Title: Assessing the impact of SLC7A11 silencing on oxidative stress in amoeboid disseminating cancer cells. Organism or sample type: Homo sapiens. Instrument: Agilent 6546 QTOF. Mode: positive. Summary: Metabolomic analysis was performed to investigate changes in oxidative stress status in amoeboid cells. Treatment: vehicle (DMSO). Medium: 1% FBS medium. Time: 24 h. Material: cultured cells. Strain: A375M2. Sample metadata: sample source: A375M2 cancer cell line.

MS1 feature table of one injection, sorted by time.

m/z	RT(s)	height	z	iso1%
410.816	541	5.3e3	-	-
218.909	541	5.3e3	-	-
117.930	542	1.2e4	-	-
218.888	542	1.0e4	-	-
450.807	542	7.1e3	-	-
282.890	542	6.4e3	-	-
302.890	542	5.9e3	-	-
102.925	543	2.6e4	-	-
109.942	543	8.8e3	-	-
246.933	543	8.7e3	-	-
258.880	543	8.6e3	-	-
102.942	543	6.5e3	-	-
304.884	543	6.4e3	-	-
300.698	543	5.3e3	-	-
176.970	544	3.2e4	-	-
724.961	544	2.3e4	2	84
298.868	544	1.7e4	-	-
123.116	544	1.3e4	-	-
483.643	544	1.0e4	3	109
126.935	544	9.8e3	-	-
250.155	544	8.9e3	-	-
223.140	544	8.4e3	-	-
210.072	544	8.4e3	-	-
300.197	544	8.2e3	-	-
112.111	544	7.6e3	-	-
302.194	544	7.5e3	-	-
459.267	544	6.3e3	-	-
600.343	545	2.8e4	1	27
389.251	545	2.0e4	3	76
1448.915	545	1.8e4	1	88
198.939	545	1.5e4	-	-
202.106	545	1.4e4	-	-
289.685	545	1.3e4	2	36
453.315	545	9.8e3	-	-
155.080	545	9.4e3	-	-
129.138	545	6.6e3	-	-
456.789	545	6.0e3	-	-
254.184	546	2.2e4	1	18
379.231	546	1.9e4	1	26
183.111	546	1.1e4	-	-
374.908	546	9.8e3	-	-
245.148	546	8.0e3	-	-
585.371	546	6.4e3	-	-
576.365	546	6.2e3	2	53
193.137	546	5.8e3	-	-
621.366	546	5.3e3	-	-
143.093	547	6.4e3	-	-
124.075	547	5.1e3	-	-
168.050	548	1.4e4	-	-
323.106	548	1.0e4	-	-
374.576	548	7.7e3	-	-
295.094	548	6.9e3	-	-
360.235	548	6.7e3	-	-
266.184	548	6.1e3	-	-
212.038	548	5.3e3	-	-
441.785	549	3.4e4	2	61
339.084	549	2.8e4	1	18
612.343	549	2.5e4	1	33
561.359	549	2.1e4	2	65
124.060	549	1.2e4	-	-
702.947	549	1.0e4	2	62
279.117	549	9.1e3	-	-
124.042	549	6.4e3	-	-
1404.887	549	5.9e3	1	100
468.278	550	1.7e4	1	24
495.148	550	1.5e4	1	30
407.954	550	1.3e4	-	-
363.160	550	1.2e4	-	-
373.946	550	5.6e3	-	-
385.971	551	2.2e4	-	-
365.967	551	1.5e4	-	-
282.082	551	7.7e3	-	-
736.924	551	7.5e3	-	-
222.124	551	6.7e3	-	-
193.093	551	6.5e3	-	-
202.923	552	1.3e4	-	-
521.304	552	1.1e4	-	-
310.106	552	1.1e4	-	-
333.070	552	8.7e3	-	-
254.064	552	6.8e3	-	-
434.778	552	5.3e3	-	-
100.027	553	1.7e4	-	-
134.059	553	1.6e4	-	-
472.166	553	1.1e4	-	-
631.187	553	1.1e4	1	31
505.059	553	6.7e3	-	-
708.055	553	6.2e3	-	-
605.386	553	5.8e3	2	99
629.395	553	5.7e3	-	-
105.044	553	5.3e3	-	-
840.189	553	5.2e3	-	-
279.131	553	5.2e3	-	-
502.033	553	5.1e3	-	-
100.010	554	3.0e4	-	-
198.951	554	2.9e4	-	-
107.048	554	2.9e4	-	-
419.772	554	2.6e4	2	41
472.154	554	2.4e4	-	-
521.035	554	2.2e4	1	35
119.048	554	1.5e4	-	-
516.129	554	1.4e4	1	33
686.070	554	1.2e4	1	41
147.043	554	1.0e4	-	-
120.043	554	9.0e3	-	-
120.080	554	8.4e3	-	-
220.943	554	7.5e3	-	-
543.016	554	7.5e3	-	-
1209.762	554	7.0e3	1	94
494.141	554	6.6e3	-	-
844.229	554	6.5e3	-	-
675.151	554	6.5e3	-	-
653.167	554	6.0e3	-	-
845.095	554	6.0e3	-	-
702.039	554	5.9e3	-	-
1210.763	554	5.5e3	-	-
174.022	554	5.3e3	-	-
681.168	555	2.4e4	1	37
664.092	555	1.7e4	1	24
311.155	555	1.3e4	-	-
312.092	555	8.8e3	-	-
718.978	555	6.3e3	-	-
1009.267	555	6.2e3	-	-
510.111	555	5.9e3	-	-
330.064	555	5.6e3	-	-
659.173	555	5.4e3	-	-
846.207	556	1.7e4	1	48
167.058	556	9.1e3	-	-
1011.246	556	8.0e3	1	70
356.142	556	7.6e3	-	-
440.859	556	7.2e3	-	-
1265.755	556	6.7e3	1	77
126.042	556	6.6e3	-	-
336.053	556	6.4e3	-	-
189.040	556	5.6e3	-	-
120.989	557	3.3e4	1	13
127.065	557	2.0e4	-	-
139.025	557	1.8e4	-	-
192.032	557	9.1e3	-	-
474.117	557	8.0e3	1	46
668.045	557	7.9e3	-	-
378.124	557	5.1e3	-	-
633.380	557	5.1e3	2	78
848.184	558	2.8e4	1	42
341.996	558	2.8e4	1	23
144.038	558	2.7e4	-	-
329.061	558	2.7e4	-	-
412.859	558	1.8e4	-	-
577.899	558	1.5e4	-	-
714.939	558	1.5e4	1	20
369.040	558	1.3e4	-	-
396.895	558	1.2e4	-	-
736.918	558	1.1e4	1	23
418.877	558	8.3e3	-	-
621.863	558	7.0e3	-	-
409.180	558	7.0e3	-	-
524.993	558	6.7e3	-	-
610.803	558	5.9e3	-	-
769.827	558	5.1e3	-	-
253.061	559	3.3e4	-	-
523.004	559	3.0e4	1	28
204.002	559	2.7e4	1	12
401.937	559	2.3e4	-	-
682.035	559	2.2e4	1	29
265.101	559	2.1e4	1	31
331.084	559	1.9e4	1	20
182.020	559	1.6e4	-	-
452.148	559	1.5e4	1	35
555.916	559	1.4e4	-	-
926.588	559	1.2e4	1	63
599.880	559	1.2e4	-	-
332.075	559	1.1e4	-	-
571.883	559	9.1e3	-	-
456.824	559	8.5e3	-	-
572.992	559	8.4e3	-	-
534.080	559	8.4e3	1	32
758.900	559	7.5e3	-	-
725.996	559	7.5e3	-	-
533.936	559	7.2e3	-	-
328.065	559	6.6e3	-	-
699.118	559	6.3e3	-	-
764.913	559	5.8e3	-	-
531.005	559	5.5e3	-	-
720.939	559	5.3e3	-	-
361.966	559	5.2e3	-	-
738.029	559	5.1e3	-	-
512.089	560	3.4e4	1	22
223.110	560	3.3e4	1	17
490.095	560	3.0e4	1	35
544.992	560	2.2e4	1	17
343.985	560	2.0e4	-	-
363.979	560	1.9e4	-	-
566.975	560	1.8e4	1	19
363.990	560	1.3e4	-	-
143.996	560	1.1e4	-	-
732.013	560	9.9e3	1	29
560.958	560	8.5e3	-	-
341.040	560	8.4e3	-	-
593.862	560	7.7e3	-	-
719.980	560	7.0e3	-	-
842.166	560	6.8e3	1	51
